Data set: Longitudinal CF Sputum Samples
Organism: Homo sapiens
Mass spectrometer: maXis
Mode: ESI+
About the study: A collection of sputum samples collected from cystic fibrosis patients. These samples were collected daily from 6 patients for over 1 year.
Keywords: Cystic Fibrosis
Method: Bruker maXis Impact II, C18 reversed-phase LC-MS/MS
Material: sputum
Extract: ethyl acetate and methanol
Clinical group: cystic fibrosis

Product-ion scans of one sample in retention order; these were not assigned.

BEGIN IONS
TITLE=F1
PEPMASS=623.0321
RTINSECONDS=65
393.9732 28
413.9822 22
477.9973 38
540.0046 100
558.0169 79
623.0340 65
END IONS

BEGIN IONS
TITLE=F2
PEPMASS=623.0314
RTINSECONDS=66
413.9708 26
455.9826 29
475.9938 26
477.9926 42
540.0097 91
541.0147 17
558.0182 29
623.0303 100
END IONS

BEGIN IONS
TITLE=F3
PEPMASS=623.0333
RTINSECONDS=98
393.9725 31
475.9914 26
477.9859 32
540.0105 100
558.0176 43
623.0363 78
END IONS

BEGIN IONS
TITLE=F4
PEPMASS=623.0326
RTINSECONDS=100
125.9893 20
351.9597 18
455.9839 20
477.9938 29
540.0074 100
558.0199 44
623.0366 57
END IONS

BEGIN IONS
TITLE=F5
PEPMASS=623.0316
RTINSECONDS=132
331.9536 22
415.9793 23
475.9915 40
477.9933 36
520.0060 25
540.0120 100
558.0226 22
623.0297 88
END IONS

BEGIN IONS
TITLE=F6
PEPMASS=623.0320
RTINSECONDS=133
288.9262 23
289.9484 28
415.9768 26
455.9966 40
477.9877 33
540.0063 100
558.0083 25
623.0303 62
END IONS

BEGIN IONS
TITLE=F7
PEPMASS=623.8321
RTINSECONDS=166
70.0588 5
105.0640 4
245.1126 4
333.9441 4
413.9749 5
478.9901 5
540.0057 21
558.0107 9
622.0270 100
END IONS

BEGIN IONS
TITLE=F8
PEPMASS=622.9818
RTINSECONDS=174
70.0590 36
127.0862 34
147.0742 23
155.0795 38
244.1317 34
393.9703 36
455.9889 32
477.9878 59
540.0083 100
558.0161 41
END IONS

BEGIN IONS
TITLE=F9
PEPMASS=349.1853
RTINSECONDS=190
70.0599 2
84.0756 2
106.0619 12
113.9992 2
120.0785 2
129.1007 2
160.0423 2
165.0631 3
192.0473 2
349.1845 100
END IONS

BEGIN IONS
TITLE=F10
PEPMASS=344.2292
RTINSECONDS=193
86.0932 6
89.0559 100
110.0678 7
112.0821 5
120.0789 5
129.0986 7
133.0823 38
177.1094 13
187.1115 5
327.2022 12
END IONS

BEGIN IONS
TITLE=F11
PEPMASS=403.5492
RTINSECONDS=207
70.0592 15
86.0925 28
88.0337 15
129.0977 15
130.0471 15
136.0370 17
136.0732 100
137.0774 17
201.1239 41
202.1242 20
END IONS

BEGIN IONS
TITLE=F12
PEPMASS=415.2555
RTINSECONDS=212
86.0923 19
89.0555 100
90.0542 5
110.0702 9
129.1006 10
133.0832 40
177.1107 20
END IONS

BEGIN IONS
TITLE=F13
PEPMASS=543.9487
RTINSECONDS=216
70.0605 37
110.0689 22
115.0833 26
146.0579 37
159.0896 30
188.0687 100
226.1181 19
255.1102 39
367.1984 23
530.2780 31
END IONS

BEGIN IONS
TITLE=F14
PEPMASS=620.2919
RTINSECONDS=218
86.0911 19
129.0996 48
136.0739 21
187.1075 100
188.1122 19
233.1120 25
413.9785 20
477.9889 19
540.0140 42
558.0187 23
END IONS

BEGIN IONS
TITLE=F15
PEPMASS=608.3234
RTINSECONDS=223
129.0991 24
130.0483 22
147.0744 28
159.0895 100
173.1262 34
217.0833 24
234.1083 49
254.1149 18
298.1551 14
315.1812 13
END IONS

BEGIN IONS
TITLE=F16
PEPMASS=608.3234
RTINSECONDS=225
70.0596 26
86.0926 26
129.0992 29
130.0465 34
147.0741 26
159.0900 100
173.1267 36
217.0810 22
234.1078 65
298.1564 38
END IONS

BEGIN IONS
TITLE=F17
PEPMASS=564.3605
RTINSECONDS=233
70.0614 4
86.0918 7
87.0398 7
89.0557 100
110.0682 6
120.0778 15
133.0837 79
136.0741 12
177.1099 23
215.1383 6
END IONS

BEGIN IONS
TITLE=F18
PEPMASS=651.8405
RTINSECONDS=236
84.0767 38
86.0915 12
129.0996 100
173.1269 39
185.0930 11
187.0706 11
200.1410 10
201.1234 22
213.0829 13
258.1097 11
END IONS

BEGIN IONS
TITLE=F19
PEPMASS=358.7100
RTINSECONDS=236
70.0604 22
86.0923 45
116.0681 25
120.0791 19
173.1281 100
185.1037 34
195.1100 18
237.1371 34
254.1618 51
259.1557 25
END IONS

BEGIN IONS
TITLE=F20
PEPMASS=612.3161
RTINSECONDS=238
84.0799 32
86.0927 22
120.0765 100
129.0994 64
173.1289 60
185.0903 23
213.0870 24
240.1375 25
457.2500 24
551.2898 23
END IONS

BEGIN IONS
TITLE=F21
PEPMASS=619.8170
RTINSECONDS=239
84.0766 32
86.0936 17
129.0993 100
133.0579 29
173.1267 58
200.1399 21
201.1224 24
213.0868 26
240.1354 23
386.2050 19
END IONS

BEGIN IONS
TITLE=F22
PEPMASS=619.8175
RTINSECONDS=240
84.0774 49
86.0923 65
129.1006 100
133.0581 79
173.1250 90
201.1239 31
213.0865 53
240.1316 36
342.1336 34
457.2386 32
END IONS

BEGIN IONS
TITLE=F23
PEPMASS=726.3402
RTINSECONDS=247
84.0772 25
129.1000 100
213.0867 12
226.1174 24
240.1367 21
244.1263 23
294.1827 22
415.1644 18
544.2123 12
726.3378 18
END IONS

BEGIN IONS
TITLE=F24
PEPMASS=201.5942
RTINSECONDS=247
96.0776 38
98.0948 26
110.0933 100
111.0956 26
END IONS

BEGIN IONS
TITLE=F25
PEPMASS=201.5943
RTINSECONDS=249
70.0609 15
96.0763 9
98.0917 34
110.0930 100
193.0887 19
END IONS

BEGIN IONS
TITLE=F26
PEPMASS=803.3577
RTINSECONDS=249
384.1728 23
385.1750 7
402.1838 100
403.1842 24
404.1931 4
END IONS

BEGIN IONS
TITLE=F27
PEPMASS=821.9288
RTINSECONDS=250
84.0762 15
129.0996 25
173.1257 24
175.1155 8
200.1426 7
201.1225 16
258.1092 7
272.1735 100
273.1759 15
471.2946 6
END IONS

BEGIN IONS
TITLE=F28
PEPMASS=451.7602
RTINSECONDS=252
86.0932 17
128.1013 20
173.1271 100
185.1002 10
201.1245 11
237.1341 22
254.1624 32
279.1593 11
384.2086 13
401.2292 16
END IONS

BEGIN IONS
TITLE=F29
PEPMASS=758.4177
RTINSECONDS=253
70.0604 10
86.0916 11
173.0907 10
187.1068 100
188.1087 10
199.1046 5
201.0863 11
215.1353 5
288.1582 15
529.2981 5
END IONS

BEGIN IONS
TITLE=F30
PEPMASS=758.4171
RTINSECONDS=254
70.0610 8
72.0766 8
86.0911 20
173.0893 18
187.1068 100
188.1108 15
201.0856 11
215.1393 9
288.1539 9
357.1417 10
END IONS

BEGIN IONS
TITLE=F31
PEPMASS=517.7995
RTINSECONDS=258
84.0403 28
84.0760 21
86.0915 22
102.0505 34
120.0776 100
129.0993 42
173.1268 88
177.1009 16
201.0854 49
201.1220 44
END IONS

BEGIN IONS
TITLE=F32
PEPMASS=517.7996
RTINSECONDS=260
84.0401 32
84.0762 27
86.0926 22
90.0500 16
102.0512 36
120.0777 100
129.0998 44
173.1267 92
201.0860 45
201.1223 36
END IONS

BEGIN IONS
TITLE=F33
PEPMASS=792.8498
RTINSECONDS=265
70.0598 17
86.0908 11
229.1549 100
230.1581 11
245.0755 14
340.1479 18
360.1075 10
443.1392 11
455.1770 10
460.1764 10
END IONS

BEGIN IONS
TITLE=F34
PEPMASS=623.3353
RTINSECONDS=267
72.0752 44
120.0761 82
129.0996 100
136.0730 51
183.1494 42
354.1609 38
475.9993 41
477.9924 69
540.0037 97
558.0226 40
END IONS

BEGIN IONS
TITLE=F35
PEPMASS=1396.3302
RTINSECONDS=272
138.0533 14
204.0864 65
274.0928 100
275.0943 10
292.1042 54
293.1005 11
366.1429 57
512.2006 11
657.2380 22
658.2284 12
END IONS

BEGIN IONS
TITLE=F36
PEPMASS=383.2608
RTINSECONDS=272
83.0444 100
84.0478 11
113.0561 17
115.0722 12
174.1482 13
300.2165 15
304.2141 55
304.7128 10
318.2291 12
346.2247 16
END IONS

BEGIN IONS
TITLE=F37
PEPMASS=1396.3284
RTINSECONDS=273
138.0519 17
168.0639 20
186.0745 17
204.0853 100
274.0928 91
292.1039 86
366.1380 63
657.2343 51
658.2357 17
803.2914 19
END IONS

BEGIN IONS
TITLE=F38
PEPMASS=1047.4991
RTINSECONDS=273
126.0522 12
138.0524 27
167.0295 16
168.0629 28
186.0751 16
204.0886 41
256.0821 12
274.0923 100
292.1036 31
366.1367 21
END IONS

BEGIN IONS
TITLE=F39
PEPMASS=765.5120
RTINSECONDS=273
416.3022 14
434.3099 41
462.3088 13
546.3643 100
547.3666 29
574.4076 10
593.4089 9
607.4161 13
704.4592 25
705.4590 18
END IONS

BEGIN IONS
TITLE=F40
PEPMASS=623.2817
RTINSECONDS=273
129.0991 20
209.0790 17
227.1015 23
289.9398 16
477.9896 33
480.2182 30
526.2275 43
540.0096 60
558.0168 30
623.2828 100
END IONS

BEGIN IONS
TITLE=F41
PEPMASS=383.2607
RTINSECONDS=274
83.0446 100
84.0475 9
97.0612 10
113.0558 11
174.1496 12
186.1465 12
300.2197 13
304.2144 42
304.7126 12
346.2215 10
END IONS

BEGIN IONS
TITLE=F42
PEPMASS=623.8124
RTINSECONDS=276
72.0758 8
86.0930 7
120.0767 6
129.0998 12
136.0724 23
159.1114 7
173.1256 7
540.0094 18
558.0195 10
622.0270 100
END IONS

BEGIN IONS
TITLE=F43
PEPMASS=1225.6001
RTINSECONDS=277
126.0530 26
186.0751 32
204.0840 52
205.0883 15
234.1075 16
274.0918 100
275.0977 21
292.1031 41
366.1417 15
715.3566 14
END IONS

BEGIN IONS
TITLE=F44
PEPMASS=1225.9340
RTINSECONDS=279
126.0526 20
186.0751 25
204.0876 63
234.1089 17
274.0935 100
275.0947 21
292.1043 64
366.1433 11
495.1859 24
715.3522 12
END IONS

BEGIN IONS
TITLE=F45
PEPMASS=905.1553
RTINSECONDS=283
86.0918 32
147.0741 49
159.0900 33
217.0823 22
234.1083 100
238.1167 23
256.1301 29
430.2312 33
701.3483 37
903.4438 22
END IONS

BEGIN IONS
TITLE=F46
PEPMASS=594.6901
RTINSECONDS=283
84.0760 17
86.0923 69
129.0996 100
186.1238 37
228.1345 25
285.1933 14
313.2227 16
341.2168 11
347.2271 11
370.1716 13
END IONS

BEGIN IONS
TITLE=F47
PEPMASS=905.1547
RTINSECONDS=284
86.0925 31
130.0476 26
147.0743 42
159.0891 25
217.0814 28
234.1084 100
238.1196 24
256.1299 30
430.2324 48
701.3477 41
END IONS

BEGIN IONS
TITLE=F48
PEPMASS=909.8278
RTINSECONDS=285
86.0924 30
130.0473 27
147.0747 50
159.0892 24
201.0857 23
217.0814 28
234.1085 100
238.1193 25
256.1302 28
430.2309 35
END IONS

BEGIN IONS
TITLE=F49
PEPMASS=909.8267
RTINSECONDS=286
86.0917 35
147.0740 48
201.0870 27
217.0815 34
234.1081 100
256.1293 32
315.1825 26
369.2152 28
430.2313 37
715.3613 28
END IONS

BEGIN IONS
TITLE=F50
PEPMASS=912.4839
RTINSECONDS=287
86.0925 33
147.0741 42
169.0951 22
217.0822 23
234.1082 100
256.1300 27
315.1810 25
369.2144 23
430.2311 44
715.3638 33
END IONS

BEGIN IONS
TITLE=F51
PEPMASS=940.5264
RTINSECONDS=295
212.1365 6
237.1345 8
384.2083 8
385.2079 6
425.2376 5
499.2707 7
500.2727 6
678.3887 5
843.4682 4
940.5272 100
END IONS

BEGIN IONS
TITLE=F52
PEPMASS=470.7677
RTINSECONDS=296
70.0603 24
86.0924 82
116.0683 30
120.0782 25
173.1253 55
197.1279 53
237.1335 64
254.1609 100
384.2044 29
419.2435 35
END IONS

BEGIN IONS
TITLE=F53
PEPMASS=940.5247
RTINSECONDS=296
86.0925 3
157.1365 2
212.1418 3
237.1405 6
384.2074 6
425.2414 4
499.2725 8
516.3030 3
938.4543 3
940.5253 100
END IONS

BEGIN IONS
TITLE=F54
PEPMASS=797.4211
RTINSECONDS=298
86.0922 28
169.1322 100
197.1284 61
312.1928 32
316.1283 45
373.1524 85
374.1549 16
458.2405 54
486.2361 52
487.2409 15
END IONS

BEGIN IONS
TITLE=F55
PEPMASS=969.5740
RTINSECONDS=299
273.0741 13
388.0997 60
473.1931 19
501.1835 76
502.1847 20
547.2896 35
572.2230 100
573.2214 27
643.2589 73
743.4033 13
END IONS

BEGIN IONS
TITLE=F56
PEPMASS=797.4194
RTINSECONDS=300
86.0917 24
116.0672 18
169.1316 100
197.1280 71
312.1913 33
316.1301 45
373.1525 68
458.2412 46
486.2348 55
487.2407 15
END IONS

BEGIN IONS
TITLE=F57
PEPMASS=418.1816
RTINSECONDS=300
96.0773 9
261.1060 7
305.0926 5
342.1265 14
346.6581 29
347.1623 12
389.1361 11
400.1689 100
401.1714 27
418.1783 83
END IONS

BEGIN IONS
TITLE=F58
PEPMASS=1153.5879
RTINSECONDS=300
169.1323 14
262.1039 9
326.1738 8
373.1518 7
458.2425 10
472.2408 100
473.2442 21
486.2358 21
668.3607 23
682.3545 8
END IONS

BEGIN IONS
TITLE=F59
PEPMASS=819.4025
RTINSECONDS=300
86.0889 4
129.0996 5
297.1655 4
335.1704 4
676.3396 9
722.3439 10
819.3981 100
END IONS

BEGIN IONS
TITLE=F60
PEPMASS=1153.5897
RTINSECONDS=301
169.1329 11
183.1476 12
262.1055 8
458.2440 11
472.2421 100
473.2482 19
486.2408 12
583.2884 7
668.3655 13
682.3582 9
END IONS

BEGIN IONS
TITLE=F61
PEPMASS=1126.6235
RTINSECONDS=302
1126.6261 100
END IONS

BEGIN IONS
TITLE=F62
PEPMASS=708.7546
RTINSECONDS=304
84.0765 11
86.0924 100
129.0994 70
186.1224 35
201.1250 16
228.1329 20
229.1199 30
299.2061 11
341.2186 13
342.2019 26
END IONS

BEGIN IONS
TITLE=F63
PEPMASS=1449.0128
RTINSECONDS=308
438.2357 12
535.2917 28
536.2921 9
614.3286 11
632.3455 20
633.3482 10
729.3943 100
730.3975 39
731.3984 8
876.4643 10
END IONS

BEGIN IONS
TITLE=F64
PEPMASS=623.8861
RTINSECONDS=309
86.0899 5
129.0993 5
187.1431 17
215.1398 9
227.1602 7
265.1006 5
455.9882 7
540.0034 13
558.0198 10
622.0295 100
END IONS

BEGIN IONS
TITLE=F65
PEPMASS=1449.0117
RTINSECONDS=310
438.2371 27
535.2889 35
536.2932 12
614.3289 18
632.3403 31
633.3459 11
729.3934 100
730.3969 47
731.3961 16
876.4621 8
END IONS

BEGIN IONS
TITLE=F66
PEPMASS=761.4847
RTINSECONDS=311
187.1435 100
215.1368 36
226.1550 37
270.1449 20
283.1780 15
357.1817 14
369.2149 26
382.2451 15
456.3274 17
482.2957 16
END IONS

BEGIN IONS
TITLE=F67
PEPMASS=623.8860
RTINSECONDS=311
86.0916 22
129.0993 23
157.0954 14
171.1115 13
173.0909 17
187.1426 58
272.1596 13
369.2166 11
540.0027 18
622.0302 100
END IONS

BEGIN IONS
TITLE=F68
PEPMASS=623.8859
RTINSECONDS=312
70.0601 20
86.0917 53
129.1009 31
171.1127 22
173.0914 21
187.1429 100
226.1547 29
243.1339 21
283.1763 20
622.0312 70
END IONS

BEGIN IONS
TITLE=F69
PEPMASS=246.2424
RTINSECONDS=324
70.0600 5
88.0699 10
102.0879 5
106.0827 5
228.2315 16
246.2448 100
END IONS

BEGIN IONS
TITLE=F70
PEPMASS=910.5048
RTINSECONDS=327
70.0605 18
86.0922 38
169.1313 65
197.1289 14
229.1550 100
316.1297 39
345.1575 18
373.1512 68
458.2412 45
486.2382 23
END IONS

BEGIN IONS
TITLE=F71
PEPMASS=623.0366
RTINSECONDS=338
289.9482 26
338.1675 24
393.9722 31
477.9953 31
540.0034 93
558.0126 32
623.0350 100
END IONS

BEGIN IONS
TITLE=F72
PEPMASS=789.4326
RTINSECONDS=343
86.0919 22
169.1325 24
229.1538 100
259.1085 19
316.1333 30
326.1742 28
373.1534 37
458.2383 22
486.2326 23
537.2681 18
END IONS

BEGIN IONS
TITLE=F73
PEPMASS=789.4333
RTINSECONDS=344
169.1319 25
229.1542 100
259.1088 19
316.1307 34
326.1732 27
373.1518 40
458.2405 22
486.2352 18
537.2686 23
555.2775 17
END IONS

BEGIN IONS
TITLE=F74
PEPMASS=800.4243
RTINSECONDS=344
70.0602 13
86.0922 12
169.1328 12
229.1545 100
230.1595 16
259.1093 12
316.1312 24
373.1518 27
458.2411 14
537.2675 11
END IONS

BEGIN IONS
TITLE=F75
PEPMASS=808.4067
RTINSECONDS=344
229.1541 100
487.2449 53
487.7483 33
523.2397 69
523.7398 38
587.2643 35
615.7919 26
623.7947 28
637.7911 28
808.4039 33
END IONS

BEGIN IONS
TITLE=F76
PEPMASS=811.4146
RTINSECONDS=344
229.1535 100
487.2435 54
487.7488 22
523.2383 59
523.7388 40
615.7798 25
623.7928 23
637.7900 28
808.4046 25
811.4128 44
END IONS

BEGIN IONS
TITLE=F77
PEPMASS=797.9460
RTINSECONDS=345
70.0602 12
86.0923 13
169.1333 15
229.1546 100
230.1575 10
316.1292 23
373.1516 30
458.2393 18
480.2214 10
486.2328 12
END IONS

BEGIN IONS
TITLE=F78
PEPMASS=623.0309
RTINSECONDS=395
123.0371 33
193.0831 42
209.0780 34
323.1446 32
351.1747 31
455.9810 38
477.9945 40
540.0096 100
558.0139 36
623.0306 67
END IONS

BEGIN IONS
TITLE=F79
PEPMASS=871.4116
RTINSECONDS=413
119.0824 5
137.0536 7
327.1338 6
437.1952 100
438.1950 30
453.1678 46
454.1737 15
455.1707 8
455.2313 8
457.2035 6
END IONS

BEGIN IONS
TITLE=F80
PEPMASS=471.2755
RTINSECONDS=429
121.0609 33
135.0771 40
147.0781 100
171.0792 41
173.0948 81
225.1261 40
226.1331 35
263.1405 38
265.1596 57
453.2664 35
END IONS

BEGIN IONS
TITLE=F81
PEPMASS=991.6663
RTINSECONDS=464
104.1030 17
184.0721 27
478.3311 7
496.3412 100
497.3437 28
498.3476 6
518.3213 3
991.6686 3
END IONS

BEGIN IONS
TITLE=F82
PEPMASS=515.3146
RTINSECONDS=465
86.0922 16
104.1033 83
105.1083 4
146.9801 23
184.0719 7
313.2753 30
314.2769 5
459.2505 100
460.2539 14
478.3311 7
END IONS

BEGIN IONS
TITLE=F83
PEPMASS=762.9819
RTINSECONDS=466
86.0916 12
104.1039 100
184.0724 21
313.2744 14
459.2518 76
460.2524 19
478.3361 12
485.7814 11
515.3174 18
518.3218 42
END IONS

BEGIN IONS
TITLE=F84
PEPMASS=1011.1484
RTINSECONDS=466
86.0905 9
104.1031 71
459.2502 65
460.2538 17
496.3429 35
497.3438 5
515.3104 5
518.3217 100
519.3302 28
520.3318 5
END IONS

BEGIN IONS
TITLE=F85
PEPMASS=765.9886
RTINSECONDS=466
104.1029 100
184.0728 29
313.2685 11
459.2487 65
460.2505 22
478.3289 12
496.3470 11
515.3075 12
518.3235 49
519.3268 13
END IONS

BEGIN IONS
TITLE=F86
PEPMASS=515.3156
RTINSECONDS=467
86.0919 12
104.1030 63
146.9793 27
184.0726 4
313.2740 44
314.2804 6
459.2504 100
460.2532 13
461.2585 4
478.3283 7
END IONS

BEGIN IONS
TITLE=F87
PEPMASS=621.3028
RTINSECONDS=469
184.0703 48
265.0079 38
283.0205 73
339.2915 84
340.2978 40
393.9693 43
441.2426 62
459.2369 37
558.0149 63
621.3090 100
END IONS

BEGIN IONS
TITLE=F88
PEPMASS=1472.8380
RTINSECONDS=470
328.1626 12
396.2252 12
496.2530 24
497.2358 30
581.3334 9
592.2986 14
609.3333 100
610.3260 91
611.3259 23
771.4511 15
END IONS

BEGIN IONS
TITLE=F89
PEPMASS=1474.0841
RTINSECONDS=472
328.1595 12
329.1501 10
396.2272 9
496.2537 17
497.2392 35
592.3113 11
609.3362 71
610.3234 100
611.3278 31
770.9349 14
END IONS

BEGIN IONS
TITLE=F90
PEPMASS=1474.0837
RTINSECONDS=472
328.1648 11
496.2498 20
497.2404 33
498.2368 16
592.3082 12
609.3365 70
610.3239 100
611.3244 29
770.9351 10
771.4434 11
END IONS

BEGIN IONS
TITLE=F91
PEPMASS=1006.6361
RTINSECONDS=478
104.1038 24
184.0716 50
313.2749 10
504.3453 11
522.3574 100
523.2338 9
523.3584 23
544.3345 8
585.1915 14
823.4194 7
END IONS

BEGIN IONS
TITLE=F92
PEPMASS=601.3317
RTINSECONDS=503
85.0969 5
95.0817 5
97.0614 7
98.9764 7
113.0568 7
123.0396 6
155.0083 10
173.0168 8
341.3056 100
342.3158 14
END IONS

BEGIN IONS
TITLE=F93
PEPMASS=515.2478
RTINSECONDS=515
89.0561 100
123.0377 30
133.0841 37
137.0536 47
177.1133 36
181.0821 47
END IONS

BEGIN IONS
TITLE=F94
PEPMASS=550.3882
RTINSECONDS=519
86.0937 7
98.9802 3
104.1038 37
123.0392 4
124.9978 11
184.0716 100
185.0746 9
367.3228 5
532.3805 6
550.3843 16
END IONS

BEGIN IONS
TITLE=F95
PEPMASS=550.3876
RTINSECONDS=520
86.0921 12
104.1045 57
123.0372 11
125.0029 7
184.0712 100
185.0740 6
209.0765 10
258.1115 10
367.3211 12
550.3892 20
END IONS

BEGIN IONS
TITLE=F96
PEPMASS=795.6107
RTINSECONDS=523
123.0385 9
179.0669 4
181.0794 3
184.0717 100
209.0807 3
237.1093 4
304.3002 35
305.3058 11
606.5592 12
607.5570 4
END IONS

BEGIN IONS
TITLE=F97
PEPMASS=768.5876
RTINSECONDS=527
141.0926 6
184.0716 100
185.0768 10
209.0825 5
237.1053 5
251.0873 6
253.1415 5
304.2991 19
END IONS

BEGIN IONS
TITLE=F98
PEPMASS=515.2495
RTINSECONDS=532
98.9795 14
99.0824 5
123.0400 8
155.0115 11
173.0196 10
181.0839 8
209.0832 6
239.1324 5
341.3067 100
342.3078 26
END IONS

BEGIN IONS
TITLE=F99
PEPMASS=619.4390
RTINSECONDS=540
123.0414 6
313.1611 6
331.9557 5
475.9924 3
477.9899 4
540.0095 3
619.4392 100
END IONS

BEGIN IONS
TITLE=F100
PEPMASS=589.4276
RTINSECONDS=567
111.0778 5
113.0582 6
123.0397 9
179.0675 6
181.0808 10
209.0828 6
211.0940 6
281.1355 5
587.3887 7
589.4302 100
END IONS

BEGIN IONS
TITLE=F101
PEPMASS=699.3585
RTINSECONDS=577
123.0405 9
137.0561 13
181.0795 8
184.0722 100
193.0828 10
209.0781 8
237.1081 7
267.1222 7
323.1504 6
335.1824 7
END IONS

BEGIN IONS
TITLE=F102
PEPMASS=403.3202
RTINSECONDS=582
107.0810 6
123.0769 8
197.0844 5
403.3192 100
END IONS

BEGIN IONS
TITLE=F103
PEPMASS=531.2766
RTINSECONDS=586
109.0966 6
119.0823 100
120.0865 12
123.0393 9
133.0644 6
135.0774 8
137.0597 8
181.0831 7
263.1285 12
267.1247 4
END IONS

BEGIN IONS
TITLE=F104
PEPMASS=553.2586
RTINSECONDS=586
121.0595 10
123.0364 16
153.0892 7
251.1238 12
265.1051 8
267.1221 7
307.1446 10
319.1550 7
550.6345 10
553.2578 100
END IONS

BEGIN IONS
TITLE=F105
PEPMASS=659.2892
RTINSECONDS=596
123.0389 6
137.0542 4
181.0825 3
209.0799 4
211.0960 2
255.1192 2
279.1208 3
391.1573 2
583.2500 5
659.2882 100
END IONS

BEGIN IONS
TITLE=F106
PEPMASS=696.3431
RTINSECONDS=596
123.0369 9
137.0546 11
381.1909 9
393.0884 13
525.1877 16
581.2445 50
582.2441 21
637.3121 16
659.2904 100
660.2955 28
END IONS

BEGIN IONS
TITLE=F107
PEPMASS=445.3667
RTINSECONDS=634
98.1005 5
109.0612 6
115.0694 4
121.0562 4
123.0398 8
181.0831 6
237.1475 5
255.1237 10
443.3465 12
445.3683 100
END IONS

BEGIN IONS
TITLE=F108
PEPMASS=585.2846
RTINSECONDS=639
123.0380 18
137.0528 11
181.0839 9
197.0765 10
209.0791 9
299.1405 100
300.1437 15
325.1607 8
337.1645 8
341.1594 8
END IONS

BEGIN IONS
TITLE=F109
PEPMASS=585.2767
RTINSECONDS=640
121.0602 9
123.0378 20
181.0807 10
195.1017 11
209.0775 9
253.1022 8
299.1395 100
300.1457 28
329.1627 11
341.1547 10
END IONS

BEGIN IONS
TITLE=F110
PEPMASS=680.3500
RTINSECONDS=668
223.0525 8
279.1158 12
335.1786 5
453.1228 7
509.1870 20
510.1898 6
565.2482 8
621.3116 6
643.2941 100
644.2984 21
END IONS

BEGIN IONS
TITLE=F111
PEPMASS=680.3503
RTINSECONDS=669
223.0521 8
279.1164 11
335.1787 8
453.1252 8
509.1878 21
510.1887 7
565.2489 8
621.3116 8
643.2936 100
644.2950 23
END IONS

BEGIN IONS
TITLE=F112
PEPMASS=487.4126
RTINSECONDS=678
121.0609 3
123.0378 9
137.0513 4
181.0815 7
193.0826 4
195.1008 5
237.1104 6
485.2876 3
485.3929 12
487.4142 100
END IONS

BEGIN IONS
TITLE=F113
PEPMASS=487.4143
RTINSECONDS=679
121.0595 7
123.0384 12
123.0770 4
181.0820 5
197.0807 5
209.0803 4
255.1207 4
431.3735 4
485.3967 9
487.4131 100
END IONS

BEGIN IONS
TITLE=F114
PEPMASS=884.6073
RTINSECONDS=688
123.0370 9
137.0556 13
181.0785 8
184.0726 64
195.0971 9
197.0754 11
207.1000 11
255.1257 10
305.9822 11
884.6052 100
END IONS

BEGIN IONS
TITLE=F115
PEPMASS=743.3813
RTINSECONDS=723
121.0610 7
123.0394 15
184.0719 100
209.0769 6
237.1091 8
295.1494 7
313.1642 6
385.1874 9
603.5352 12
605.5546 9
END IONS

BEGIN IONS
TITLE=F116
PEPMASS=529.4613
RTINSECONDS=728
123.0372 23
137.0552 14
165.0884 8
181.0829 15
193.0814 8
197.0775 7
267.1210 12
283.1179 7
527.4457 13
529.4608 100
END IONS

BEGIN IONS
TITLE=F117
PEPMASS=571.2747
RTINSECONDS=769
123.0386 100
137.0542 71
181.0829 46
197.0769 32
209.0796 27
221.1130 31
237.1088 46
255.1196 31
267.1180 31
295.1541 31
END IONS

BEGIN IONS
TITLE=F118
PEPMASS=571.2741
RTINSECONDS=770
123.0389 100
137.0540 32
181.0845 30
193.0829 26
197.0779 37
223.0914 25
255.1226 35
313.1635 25
325.1667 27
569.4931 34
END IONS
